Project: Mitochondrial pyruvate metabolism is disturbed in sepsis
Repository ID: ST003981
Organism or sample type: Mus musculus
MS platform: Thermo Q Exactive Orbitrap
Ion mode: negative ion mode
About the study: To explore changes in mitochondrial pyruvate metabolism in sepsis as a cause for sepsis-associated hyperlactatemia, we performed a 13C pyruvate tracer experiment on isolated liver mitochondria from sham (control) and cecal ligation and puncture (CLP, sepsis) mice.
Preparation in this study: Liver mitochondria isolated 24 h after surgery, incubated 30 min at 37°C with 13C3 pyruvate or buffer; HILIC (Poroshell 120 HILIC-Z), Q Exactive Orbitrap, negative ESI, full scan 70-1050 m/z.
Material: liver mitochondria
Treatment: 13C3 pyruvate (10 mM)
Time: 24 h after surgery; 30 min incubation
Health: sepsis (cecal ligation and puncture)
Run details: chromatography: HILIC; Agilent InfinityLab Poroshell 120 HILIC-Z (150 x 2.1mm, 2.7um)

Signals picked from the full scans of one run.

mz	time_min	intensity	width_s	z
182.155	24.36	2.8e6	18	1
226.156	24.36	1.1e6	5	-
437.222	24.36	1.0e6	3	-
456.305	24.36	4.8e5	14	-
229.154	24.36	4.6e5	18	-
75.034	24.36	4.4e5	13	-
453.317	24.36	3.8e5	9	-
226.139	24.37	5.2e6	7	-
226.139	24.37	5.0e6	11	-
523.339	24.37	1.3e6	37	-
311.121	24.37	8.9e5	18	-
336.147	24.37	3.4e5	14	-
126.129	24.38	2.0e6	18	-
628.283	24.39	5.7e5	21	-
540.337	24.39	4.9e5	23	-
289.139	24.39	3.6e5	20	-
368.170	24.39	3.1e5	12	-
324.120	24.40	1.3e6	19	-
99.009	24.40	9.8e5	68	-
437.222	24.40	8.2e5	4	-
113.024	24.41	2.1e6	3	-
652.490	24.41	1.2e6	15	-
509.323	24.42	4.7e5	49	-
298.128	24.42	3.9e5	29	-
239.077	24.42	3.4e5	222	-
538.349	24.44	3.7e5	22	-
513.337	24.45	4.9e5	14	-
201.132	24.45	4.2e5	17	-
101.024	24.46	9.9e6	614	-
258.134	24.46	8.4e6	15	-
437.222	24.47	7.4e5	5	-
301.175	24.47	5.7e5	17	-
540.365	24.47	4.3e5	23	-
137.024	24.47	4.0e5	176	-
468.307	24.47	3.9e5	14	-
512.334	24.47	1.7e6	14	-
539.334	24.47	1.4e6	28	-
299.196	24.48	4.2e5	28	-
259.137	24.49	1.2e6	14	-
427.280	24.49	3.2e5	15	-
73.030	24.50	1.5e6	2	-
87.046	24.50	5.9e5	5	-
345.201	24.50	4.7e5	15	-
200.129	24.51	3.7e6	18	-
243.123	24.51	4.6e5	25	-
267.170	24.52	4.6e5	42	-
102.056	24.52	4.3e5	40	-
310.125	24.52	3.9e5	26	-
154.124	24.52	3.3e5	22	-
287.196	24.53	3.3e5	11	-
286.265	24.54	4.1e5	18	-
437.222	24.54	3.9e5	5	-
323.196	24.54	3.7e5	18	-
285.181	24.55	1.3e6	28	-
481.328	24.55	5.4e5	13	-
525.354	24.56	2.3e6	29	1
574.386	24.58	8.5e5	13	1
237.149	24.59	3.2e5	9	-
213.132	24.61	3.4e5	52	-
327.191	24.63	7.5e5	23	-
258.170	24.64	2.5e6	29	1
312.126	24.64	1.4e6	13	-
509.360	24.64	1.3e6	15	1
344.169	24.64	4.5e5	31	-
283.202	24.64	4.4e5	49	-
241.192	24.64	4.3e5	33	-
265.131	24.64	3.9e5	22	-
336.180	24.64	3.1e5	10	-
239.148	24.65	3.2e5	28	-
251.176	24.66	7.1e5	18	-
213.169	24.67	7.0e5	24	-
330.191	24.67	6.6e5	53	-
359.225	24.67	4.0e5	55	-
385.269	24.68	7.3e5	23	-
225.132	24.68	4.6e5	34	-
210.077	24.68	3.5e5	76	-
309.181	24.68	3.5e5	21	-
566.454	24.69	2.3e6	21	1
301.248	24.69	6.9e5	24	-
311.168	24.69	5.6e5	32	-
512.342	24.70	7.8e5	32	-
234.113	24.70	5.2e5	18	-
142.124	24.71	5.0e6	17	1
191.108	24.71	5.0e5	15	-
208.098	24.71	4.7e5	30	-
140.144	24.71	3.9e5	13	-
357.310	24.71	3.8e5	22	-
341.279	24.71	3.7e5	17	-
241.127	24.72	5.4e5	20	-
152.035	24.72	3.6e5	124	-
511.339	24.73	3.0e6	36	-
454.280	24.73	3.7e5	10	-
320.162	24.74	1.3e6	22	-
370.258	24.74	6.3e5	22	-
344.206	24.75	5.6e6	22	1
240.124	24.75	3.8e6	25	-
310.165	24.75	3.4e6	32	-
197.118	24.75	1.8e6	31	-
339.300	24.76	4.3e6	32	-
344.261	24.76	8.0e5	19	-
338.268	24.76	6.4e5	30	-
166.124	24.76	5.6e5	14	-
134.025	24.76	3.2e5	33	-
370.185	24.77	1.3e6	20	1
292.154	24.77	9.8e5	30	-
167.071	24.77	7.3e5	22	-
242.176	24.78	7.2e6	23	1
184.134	24.78	3.4e6	17	-
289.165	24.78	9.5e5	25	-
322.159	24.78	4.3e5	18	-
266.139	24.79	2.1e6	31	1
327.227	24.79	1.5e6	17	1
225.160	24.79	6.1e5	20	-
348.156	24.79	3.4e5	29	-
343.258	24.80	4.2e6	18	-
306.181	24.80	7.0e5	14	-
456.296	24.80	4.2e5	14	-
340.284	24.80	3.6e5	17	-
226.151	24.81	7.4e5	4	-
226.140	24.81	4.5e5	12	-
250.108	24.81	3.9e5	57	-
228.132	24.82	1.4e6	14	-
283.238	24.82	1.3e6	22	1
213.149	24.82	1.1e6	18	-
267.207	24.82	7.0e5	19	-
185.137	24.82	3.8e5	13	-
181.123	24.83	3.4e5	46	-
139.040	24.83	3.3e5	52	-
340.138	24.84	8.9e5	13	-
241.144	24.84	3.7e5	18	-
110.025	24.84	3.1e5	10	-
372.201	24.85	5.6e5	53	-
118.927	24.85	3.4e5	40	-
157.100	24.86	3.2e5	21	-
324.144	24.87	9.5e5	14	-
285.254	24.87	6.7e5	35	-
345.274	24.87	6.4e5	34	-
156.106	24.87	5.5e5	10	-
483.307	24.87	3.1e5	27	-
302.196	24.88	2.2e6	55	-
243.171	24.90	3.9e6	17	1
296.149	24.90	1.5e6	25	1
411.122	24.90	7.0e5	14	-
312.200	24.91	3.1e6	14	-
315.227	24.91	7.8e5	20	-
209.118	24.91	7.4e5	32	-
138.092	24.91	7.4e5	15	-
220.097	24.91	6.0e5	22	-
156.107	24.91	4.0e5	7	-
238.108	24.91	3.6e6	13	1
113.024	24.91	2.5e6	670	-
255.207	24.91	7.6e5	16	-
340.175	24.91	7.3e5	60	-
303.199	24.91	4.0e5	59	-
312.180	24.92	4.4e6	63	1
340.303	24.92	1.0e6	31	-
352.156	24.92	7.6e5	147	-
72.993	24.92	4.2e5	137	-
102.056	24.92	3.3e5	10	-
323.196	24.93	4.3e5	43	-
142.095	24.94	3.7e6	21	-
328.175	24.94	9.7e5	97	-
306.133	24.94	6.3e5	14	-
334.177	24.94	5.6e5	38	-
556.361	24.94	5.5e5	14	-
341.206	24.95	6.9e5	29	-
183.102	24.95	3.2e5	56	-
329.207	24.99	1.0e6	21	-
147.030	24.99	6.7e5	126	-
278.139	24.99	3.5e5	29	-
427.317	25.00	3.9e5	29	-
173.118	25.00	3.6e5	14	-
316.167	25.00	3.5e5	22	-
375.277	25.01	1.2e6	29	1
191.020	25.01	4.6e5	122	-
236.096	25.01	4.2e5	11	-
402.296	25.01	3.2e5	15	-
156.106	25.02	3.3e5	13	-
268.154	25.04	4.5e6	26	1
253.168	25.04	5.5e5	15	-
237.160	25.04	4.4e5	40	-
509.360	25.05	1.8e6	20	1
347.232	25.06	1.6e6	17	1
321.180	25.06	5.9e5	13	-
143.108	25.07	7.2e6	18	1
254.175	25.07	4.8e6	21	-
318.182	25.07	9.9e5	24	-
277.191	25.07	5.5e5	14	-
178.124	25.07	3.7e5	24	-
172.134	25.07	3.5e5	57	-
128.072	25.08	6.9e5	30	-
225.149	25.08	5.4e5	20	-
153.092	25.09	7.1e5	33	-
199.145	25.09	3.3e5	24	-
100.040	25.10	3.8e5	146	-
354.190	25.11	2.9e6	14	-
280.183	25.11	3.2e5	13	-
393.201	25.11	3.2e5	9	-
282.198	25.12	6.3e5	20	-
255.179	25.13	7.3e5	20	-
355.193	25.13	5.6e5	13	-
282.170	25.14	2.9e6	88	-
356.079	25.14	3.3e5	11	-
407.254	25.15	4.2e5	22	-
345.201	25.15	3.4e5	15	-
152.072	25.16	3.6e5	112	-
327.264	25.16	3.4e5	25	-
296.205	25.17	8.3e5	20	-
367.295	25.19	8.3e5	35	-
413.264	25.19	6.7e5	24	-
522.355	25.19	5.4e5	16	-
187.134	25.20	4.1e5	16	-
222.113	25.21	1.4e6	30	-
294.134	25.21	3.9e5	10	-
401.264	25.22	3.4e5	12	-
295.201	25.23	4.6e6	22	-
230.176	25.23	3.7e5	84	-
284.186	25.25	2.6e6	37	-
357.237	25.25	1.9e6	28	1
303.228	25.26	1.1e6	16	-
280.154	25.26	9.9e5	78	-
348.193	25.26	9.8e5	10	-
201.149	25.26	4.4e5	16	-
284.149	25.27	2.6e6	13	1
239.176	25.27	5.2e5	18	-
375.212	25.27	3.4e5	7	-
239.128	25.28	1.3e6	12	-
344.170	25.28	5.2e5	20	-
285.189	25.28	4.8e5	30	-
295.238	25.28	4.1e5	29	-
356.262	25.28	3.8e5	22	-
412.142	25.28	3.8e5	9	-
208.101	25.28	3.5e5	12	-
271.202	25.28	3.2e5	24	-
195.139	25.29	5.9e5	13	-
301.212	25.30	9.6e5	22	-
297.189	25.31	1.6e6	28	-
539.370	25.31	1.4e6	15	1
239.148	25.31	3.4e5	16	-
250.217	25.31	3.2e5	10	-
265.131	25.32	3.8e5	17	-
151.076	25.32	3.2e5	16	-
297.217	25.33	2.1e6	31	-
241.192	25.33	1.0e6	17	-
241.144	25.33	5.6e5	16	-
328.248	25.33	4.8e5	20	-
296.185	25.34	9.2e6	61	-
252.160	25.34	2.0e6	106	-
355.258	25.34	1.5e6	26	-
209.105	25.34	1.4e6	18	-
207.150	25.34	1.0e6	18	-
625.444	25.34	7.3e5	10	1
355.295	25.34	5.3e5	34	-
172.958	25.34	5.0e5	52	-
304.194	25.34	4.2e5	22	-
299.196	25.34	3.6e5	36	-
372.322	25.34	3.4e5	28	-
351.263	25.35	7.0e5	24	-
271.174	25.35	3.7e5	18	-
194.082	25.36	5.0e5	41	-
149.045	25.37	3.6e5	63	-
298.220	25.37	3.4e5	28	-
172.134	25.37	3.1e5	18	-
303.191	25.38	2.6e6	21	-
220.134	25.38	5.5e5	30	-
553.386	25.39	1.5e6	10	-
253.155	25.39	3.3e5	14	-
537.354	25.39	3.2e5	10	-
312.126	25.40	1.3e6	13	-
258.189	25.40	5.4e5	17	-
580.470	25.40	5.3e5	14	-
255.171	25.40	5.0e5	53	-
244.174	25.40	4.6e5	22	-
536.370	25.40	4.0e5	9	-
521.360	25.40	3.6e5	8	-
236.201	25.41	6.7e5	14	-
554.390	25.42	4.5e5	8	-
481.328	25.43	1.1e6	12	1
498.354	25.43	8.6e5	12	-
209.154	25.43	4.4e5	12	-
399.285	25.43	3.6e5	19	-
98.061	25.44	4.1e6	36	-
171.150	25.44	1.8e6	17	-
317.207	25.44	1.6e6	18	1
484.339	25.44	5.4e5	16	-
425.337	25.45	6.8e6	18	1
257.186	25.45	3.6e6	20	-
253.144	25.45	1.3e6	13	-
467.312	25.45	9.5e5	14	-
240.154	25.45	4.0e5	10	-
293.163	25.45	3.9e5	21	-
413.301	25.46	1.0e6	19	-
264.244	25.46	6.0e5	28	-
322.162	25.46	5.1e5	12	-
291.170	25.46	3.3e5	11	-
253.163	25.46	3.1e5	54	-
233.118	25.47	2.1e6	17	-
184.170	25.47	1.6e6	14	-
154.124	25.47	1.1e6	14	-
242.167	25.47	5.7e5	11	-
199.153	25.48	3.4e5	16	-
99.009	25.50	9.1e5	67	-
283.238	25.51	2.2e6	45	1
523.375	25.51	1.1e6	13	1
343.258	25.52	5.2e6	23	-
198.150	25.52	2.8e6	29	-
525.391	25.52	2.0e6	8	1
325.212	25.52	1.2e6	39	-
213.149	25.52	8.1e5	21	-
342.190	25.52	8.0e5	43	-
350.232	25.53	8.7e5	13	-
310.237	25.53	4.3e5	23	-
234.121	25.53	3.4e5	12	-
126.092	25.53	3.3e5	21	-
139.076	25.54	1.1e6	42	-
511.375	25.56	1.2e6	18	1
344.261	25.56	9.9e5	25	-
315.180	25.56	4.0e5	11	-
260.165	25.58	5.9e5	18	-
371.290	25.60	3.6e5	47	-
322.195	25.61	3.6e5	18	-
342.299	25.62	7.5e6	16	1
211.134	25.62	7.1e6	21	-
142.124	25.62	6.5e6	26	1
283.103	25.62	2.3e6	125	-
339.227	25.62	2.0e6	31	1
285.225	25.62	1.8e6	24	-
320.198	25.62	1.2e6	17	-
309.169	25.62	5.4e5	12	-
356.279	25.62	3.8e5	31	-
297.181	25.62	3.3e5	21	-
357.310	25.63	6.7e5	47	-
386.253	25.63	4.1e5	24	-
319.214	25.63	3.6e5	20	-
423.322	25.63	3.1e5	49	-
337.284	25.66	2.3e6	43	1
183.139	25.66	1.3e6	37	-
397.306	25.67	1.1e6	63	1
328.284	25.71	4.6e6	18	1
227.128	25.71	1.9e6	13	1
226.181	25.71	1.7e6	38	1
201.149	25.71	1.1e6	15	-
212.137	25.71	8.7e5	19	-
381.238	25.71	6.5e5	36	-
127.113	25.73	3.9e5	19	-
337.212	25.75	9.3e5	14	-
379.222	25.75	4.7e5	33	-
214.145	25.77	2.2e6	48	-
243.179	25.80	2.0e6	17	-
243.159	25.80	1.0e6	12	-
267.207	25.80	7.8e5	41	-
196.170	25.80	5.9e5	19	-
318.227	25.81	1.0e6	48	-
338.196	25.81	9.4e5	26	-
363.227	25.81	7.9e5	15	-
286.201	25.82	1.8e6	25	-
327.227	25.82	1.8e6	41	1
193.123	25.82	5.2e5	23	-
304.167	25.84	4.0e5	26	-
359.253	25.85	1.4e6	40	1
308.185	25.86	1.5e6	28	1
155.108	25.86	7.3e5	48	-
262.144	25.86	6.1e5	14	-
297.046	25.86	3.7e5	13	-
196.134	25.87	2.5e6	32	1
252.196	25.87	1.5e6	37	1
192.139	25.87	9.7e5	31	-
321.253	25.87	5.3e5	23	-
265.199	25.87	4.9e5	52	-
185.118	25.87	4.0e5	17	-
248.165	25.87	3.2e5	64	-
287.205	25.87	3.1e5	16	-
310.201	25.88	8.4e6	15	1
298.274	25.88	1.2e6	29	1
100.077	25.88	9.3e5	74	-
250.217	25.88	4.4e5	10	-
445.186	25.88	4.0e5	12	-
269.223	25.88	3.3e5	21	-
320.185	25.88	3.2e5	17	-
336.193	25.89	3.2e5	14	-
383.290	25.90	6.5e5	32	-
393.238	25.90	3.4e5	16	-
264.196	25.91	2.3e6	51	-
324.180	25.91	6.7e5	76	-
223.134	25.91	6.6e5	21	-
223.028	25.92	5.4e5	17	-
160.893	25.92	5.1e5	116	-
240.196	25.92	3.5e5	17	-
223.121	25.92	3.2e5	29	-
329.243	25.93	2.1e6	16	1
335.209	25.93	5.7e5	18	-
368.206	25.93	4.9e5	90	-
325.284	25.93	3.4e5	44	-
102.056	25.94	2.2e6	18	-
239.059	25.94	1.5e6	16	-
239.128	25.94	3.7e5	20	-
186.150	25.96	1.8e6	30	-
171.122	25.96	6.3e5	21	-
156.895	25.96	4.2e5	120	-
175.910	25.96	4.0e5	98	-
